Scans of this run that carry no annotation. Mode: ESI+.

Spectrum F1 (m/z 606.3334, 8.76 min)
89.0602:44 91.0579:50 103.0757:999 104.0790:53 147.0472:29 147.1015:298 181.0710:60 207.0866:94 225.0427:172 226.0435:29 227.0217:28 237.0791:173 238.0798:36 249.0792:26 251.1127:34 255.0896:71 281.1052:57 309.2786:39

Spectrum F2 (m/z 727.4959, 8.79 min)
103.0757:130 147.1014:28 447.2560:999 448.2592:252 449.2618:29 727.4955:154

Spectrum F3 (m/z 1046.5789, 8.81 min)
87.0445:28 89.0611:50 95.0163:26 103.0757:999 104.0802:51 115.0755:24 133.0861:26 147.0471:50 147.1015:230 167.0554:37 181.0710:46 207.0865:33 225.0428:48 237.0791:45 299.0614:158 300.0624:41 385.1174:29

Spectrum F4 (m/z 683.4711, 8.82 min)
103.0757:86 147.1015:21 403.2299:999 404.2332:223 405.2353:20 683.4698:139

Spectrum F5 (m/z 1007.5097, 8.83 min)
87.0445:45 89.0602:114 91.0578:27 95.0163:66 103.0757:896 104.0790:58 117.0908:31 133.0861:61 147.0472:70 147.1015:213 148.1054:23 191.0740:29 225.0423:41 227.0223:22 285.0101:32 299.0627:39 344.9773:26 1007.5061:999

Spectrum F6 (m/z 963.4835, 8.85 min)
87.0445:26 89.0602:64 91.0579:22 95.0164:41 103.0757:594 104.0790:40 117.0910:16 133.0859:35 147.0471:47 147.1015:132 148.1049:16 167.0557:15 191.0737:15 195.0504:14 225.0430:33 285.0094:17 299.0610:20 963.4797:999

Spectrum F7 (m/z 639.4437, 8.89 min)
103.0757:39 359.2036:999 360.2070:197 639.4440:138

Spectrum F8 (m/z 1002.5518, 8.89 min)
87.0454:30 89.0602:65 91.0579:24 95.0163:39 103.0757:999 104.0802:53 117.0925:21 133.0876:26 147.0471:55 147.1015:190 167.0554:35 181.0710:39 225.0424:37 237.0792:29 299.0614:149 300.0620:36 385.1172:28 447.3464:22

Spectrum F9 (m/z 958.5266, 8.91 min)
87.0446:22 89.0602:36 95.0164:29 103.0757:999 104.0790:48 133.0860:21 147.0471:51 147.1015:226 167.0553:35 181.0710:44 207.0865:36 225.0427:42 237.0790:51 251.1125:21 299.0615:132 300.0624:33 385.1172:22

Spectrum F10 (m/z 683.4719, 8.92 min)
89.0601:31 103.0757:155 147.0470:21 147.1015:40 270.3155:23 403.2300:999 404.2334:228 405.2356:20 683.4702:146

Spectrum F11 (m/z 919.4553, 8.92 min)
87.0445:30 89.0602:72 91.0579:25 95.0163:48 103.0757:704 104.0790:44 117.0909:21 133.0858:41 145.0679:15 147.0471:57 147.1014:162 181.0708:17 191.0734:16 225.0426:36 285.0089:18 299.0618:23 447.3474:16 919.4539:999

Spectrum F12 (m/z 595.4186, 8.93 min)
103.0757:23 315.1775:999 316.1808:173 595.4180:164

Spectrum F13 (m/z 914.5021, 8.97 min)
87.0445:25 89.0602:43 91.0579:21 95.0164:31 103.0757:999 104.0790:50 133.0858:26 147.0471:39 147.1015:211 167.0555:25 181.0709:39 207.0867:36 225.0426:39 237.0790:47 251.1124:21 299.0614:108 300.0622:28

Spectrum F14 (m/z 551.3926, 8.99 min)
103.0757:38 271.1513:999 272.1546:150 551.3931:159

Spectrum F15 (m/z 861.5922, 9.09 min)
89.0601:45 95.0163:29 103.0756:318 133.0858:25 147.0470:36 147.1014:74 521.2924:28 579.3345:999 580.3376:304 581.3407:39 861.5867:151

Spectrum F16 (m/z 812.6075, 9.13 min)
87.0445:42 89.0601:103 103.0756:999 104.0789:55 117.0911:73 133.0858:68 147.1014:352 148.1047:29 177.1119:20

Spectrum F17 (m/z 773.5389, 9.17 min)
103.0757:116 147.1015:24 433.2400:24 491.2824:999 492.2856:269 493.2873:30 773.5375:147

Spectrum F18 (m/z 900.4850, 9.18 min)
87.0445:45 89.0602:100 95.0163:35 103.0757:999 104.0789:49 115.0755:38 117.0911:43 133.0859:58 147.0471:97 147.1014:262 149.0447:48 159.1015:32 167.0553:139 191.0732:39 225.0427:48 237.0786:36 299.0612:169 300.0616:43

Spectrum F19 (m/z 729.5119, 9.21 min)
103.0757:100 447.2561:999 448.2593:247 449.2614:25 729.5109:146

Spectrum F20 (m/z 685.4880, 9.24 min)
103.0756:60 403.2298:999 404.2330:221 405.2352:25 685.4848:144

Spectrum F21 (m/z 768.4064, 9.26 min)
89.0602:45 103.0757:999 104.0790:46 115.0756:33 147.0471:83 147.1015:258 149.0447:43 159.1015:28 167.0553:117 181.0709:27 191.0732:38 207.0865:35 225.0426:49 237.0787:62 299.0613:128 300.0616:36 311.0972:43 768.4042:31

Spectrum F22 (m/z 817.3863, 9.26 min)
87.0446:27 89.0602:72 95.0164:46 103.0757:561 104.0789:35 117.0913:18 133.0857:40 147.0470:51 147.1014:128 167.0555:16 191.0730:15 195.0500:18 225.0428:23 299.0612:25 359.0290:21 535.3079:80 536.3113:18 817.3879:999

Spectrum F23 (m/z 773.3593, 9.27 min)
87.0445:12 89.0601:29 91.0578:14 95.0163:24 103.0757:277 104.0789:17 133.0858:17 145.0678:11 147.0470:31 147.1013:59 189.0938:8 191.0729:10 225.0430:11 285.0075:8 299.0610:11 491.2820:115 492.2856:28 773.3600:999

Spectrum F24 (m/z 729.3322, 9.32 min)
87.0444:7 89.0602:21 91.0579:8 95.0163:12 103.0757:149 104.0791:11 133.0860:13 145.0676:6 147.0470:15 147.1014:35 167.0553:5 191.0731:6 225.0428:8 299.0617:5 309.2790:8 447.2559:100 448.2588:23 729.3336:999

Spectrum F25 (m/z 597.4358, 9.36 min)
103.0757:60 315.1775:999 316.1808:170 597.4331:176

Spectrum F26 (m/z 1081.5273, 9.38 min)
87.0445:34 89.0601:90 91.0580:34 95.0164:53 103.0757:974 104.0790:87 133.0857:48 147.0474:60 147.1014:181 148.1051:27 167.0556:24 191.0739:21 225.0425:40 255.2313:189 299.0624:28 309.2784:152 447.3482:24 1081.5249:999

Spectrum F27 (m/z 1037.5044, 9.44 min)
87.0445:37 89.0602:86 91.0580:28 95.0164:61 103.0757:999 104.0789:64 115.0756:24 117.0915:27 133.0861:58 147.0470:64 147.1015:230 167.0559:20 225.0433:48 255.2326:25 299.0622:25 447.3474:27 1037.4989:999

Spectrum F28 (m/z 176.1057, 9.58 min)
82.0531:305 83.0610:40 93.0452:66 94.0530:138 95.0608:194 108.0685:85 110.0716:43 120.0557:54 122.0714:53 134.0713:476 135.0791:999 136.0742:57 136.0856:108 137.0822:48 149.0823:44 153.0895:69 161.0820:82 176.1058:609

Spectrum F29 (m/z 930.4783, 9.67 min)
87.0446:41 89.0602:80 91.0579:51 95.0164:42 103.0757:999 104.0791:47 115.0756:39 117.0913:35 133.0860:48 147.0472:112 147.1015:235 167.0554:67 191.0735:42 225.0427:42 237.0790:40 239.0948:161 240.0955:33 299.0613:99

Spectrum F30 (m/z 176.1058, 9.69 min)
82.0531:288 83.0609:38 93.0452:77 94.0530:150 95.0608:187 108.0685:83 110.0717:36 120.0558:59 122.0714:53 134.0713:521 135.0791:999 136.0741:59 136.0856:106 137.0820:44 149.0822:40 153.0895:65 161.0819:73 176.1058:578

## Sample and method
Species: Homo sapiens
Instrument: Q Exactive
Preparation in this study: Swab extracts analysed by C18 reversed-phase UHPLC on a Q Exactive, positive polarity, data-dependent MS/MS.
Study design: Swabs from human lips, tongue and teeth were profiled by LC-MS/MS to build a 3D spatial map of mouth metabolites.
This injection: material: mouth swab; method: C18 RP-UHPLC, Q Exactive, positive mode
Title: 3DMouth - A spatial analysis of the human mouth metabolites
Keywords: Human, Swab, Mouth, Teeth
